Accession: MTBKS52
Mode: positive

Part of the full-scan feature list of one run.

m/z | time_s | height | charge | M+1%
165.993 | 545 | 1.2e1 | - | -
488.271 | 546 | 2.0e1 | - | -
127.044 | 546 | 7.1e0 | - | -
101.078 | 547 | 8.1e0 | - | -
391.318 | 547 | 5.1e0 | - | -
186.969 | 547 | 3.5e1 | - | -
130.019 | 547 | 6.1e0 | - | -
112.521 | 548 | 9.1e0 | - | -
243.890 | 548 | 6.1e0 | - | -
410.178 | 549 | 1.9e1 | - | -
111.522 | 549 | 1.6e1 | - | -
100.018 | 549 | 7.1e0 | - | -
111.986 | 549 | 1.9e1 | - | -
110.524 | 549 | 6.1e0 | - | -
156.001 | 550 | 7.1e0 | - | -
303.885 | 551 | 6.1e0 | - | -
241.892 | 552 | 1.8e1 | - | -
114.978 | 552 | 9.1e0 | - | -
488.268 | 552 | 7.1e0 | - | -
236.953 | 552 | 5.1e0 | - | -
140.999 | 553 | 9.7e0 | - | -
420.243 | 553 | 9.1e0 | - | -
111.526 | 554 | 1.5e1 | - | -
142.968 | 554 | 1.5e1 | - | -
258.904 | 554 | 1.1e1 | - | -
117.960 | 554 | 8.1e0 | - | -
144.993 | 554 | 6.6e0 | - | -
131.973 | 554 | 6.1e0 | - | -
466.231 | 555 | 3.8e1 | - | -
281.111 | 555 | 1.6e1 | - | -
167.986 | 555 | 5.1e0 | - | -
121.068 | 555 | 3.1e1 | - | -
201.014 | 555 | 2.7e1 | - | -
130.013 | 555 | 7.1e0 | - | -
115.970 | 556 | 2.2e1 | - | -
425.154 | 556 | 1.4e1 | - | -
182.990 | 556 | 3.0e1 | - | -
159.969 | 556 | 1.5e1 | - | -
158.010 | 556 | 1.0e1 | - | -
137.989 | 556 | 5.9e0 | - | -
111.987 | 557 | 2.3e1 | - | -
410.172 | 557 | 1.6e1 | - | -
155.003 | 557 | 3.4e1 | - | -
128.956 | 558 | 3.7e1 | - | -
139.993 | 558 | 2.5e1 | - | -
114.971 | 558 | 8.1e0 | - | -
434.244 | 558 | 7.1e0 | - | -
102.099 | 558 | 1.8e1 | - | -
169.984 | 558 | 1.6e1 | - | -
140.953 | 559 | 6.3e0 | - | -
391.283 | 559 | 5.1e0 | - | -
167.986 | 559 | 5.1e0 | - | -
114.974 | 560 | 1.3e1 | - | -
117.972 | 560 | 7.1e0 | - | -
182.987 | 561 | 3.9e1 | - | -
112.523 | 561 | 1.0e1 | - | -
111.983 | 561 | 2.1e1 | - | -
102.131 | 561 | 5.1e0 | - | -
112.963 | 562 | 1.4e1 | - | -
127.976 | 562 | 5.1e0 | - | -
201.013 | 563 | 2.8e1 | - | -
128.959 | 563 | 4.5e1 | - | -
172.006 | 563 | 6.1e0 | - | -
159.977 | 564 | 1.2e1 | - | -
100.512 | 565 | 2.7e1 | - | -
130.970 | 565 | 3.7e1 | - | -
155.002 | 565 | 3.6e1 | - | -
143.970 | 566 | 1.5e1 | - | -
169.982 | 566 | 1.3e1 | - | -
153.989 | 566 | 9.1e0 | - | -
100.019 | 566 | 5.1e0 | - | -
139.992 | 566 | 2.1e1 | - | -
185.991 | 566 | 2.0e1 | - | -
113.021 | 566 | 1.1e1 | - | -
101.074 | 567 | 1.0e1 | - | -
111.988 | 568 | 2.1e1 | - | -
112.523 | 568 | 9.1e0 | - | -
109.026 | 568 | 5.1e0 | - | -
142.966 | 568 | 1.3e1 | - | -
387.184 | 568 | 1.2e1 | - | -
126.971 | 568 | 6.0e0 | - | -
139.994 | 569 | 2.7e1 | - | -
115.975 | 569 | 2.0e1 | - | -
100.012 | 569 | 7.1e0 | - | -
115.970 | 570 | 1.7e1 | - | -
186.965 | 571 | 3.4e1 | - | -
185.993 | 571 | 1.5e1 | - | -
155.002 | 572 | 4.1e1 | - | -
182.988 | 572 | 3.8e1 | - | -
113.017 | 573 | 9.9e0 | - | -
111.984 | 573 | 1.9e1 | - | -
194.126 | 573 | 8.1e0 | - | -
144.983 | 573 | 6.2e0 | - | -
107.075 | 573 | 5.1e0 | - | -
130.974 | 574 | 2.8e1 | - | -
101.516 | 575 | 5.1e0 | - | -
147.970 | 575 | 5.7e0 | - | -
145.933 | 576 | 7.1e0 | - | -
143.965 | 576 | 1.6e1 | - | -
109.024 | 576 | 6.1e0 | - | -
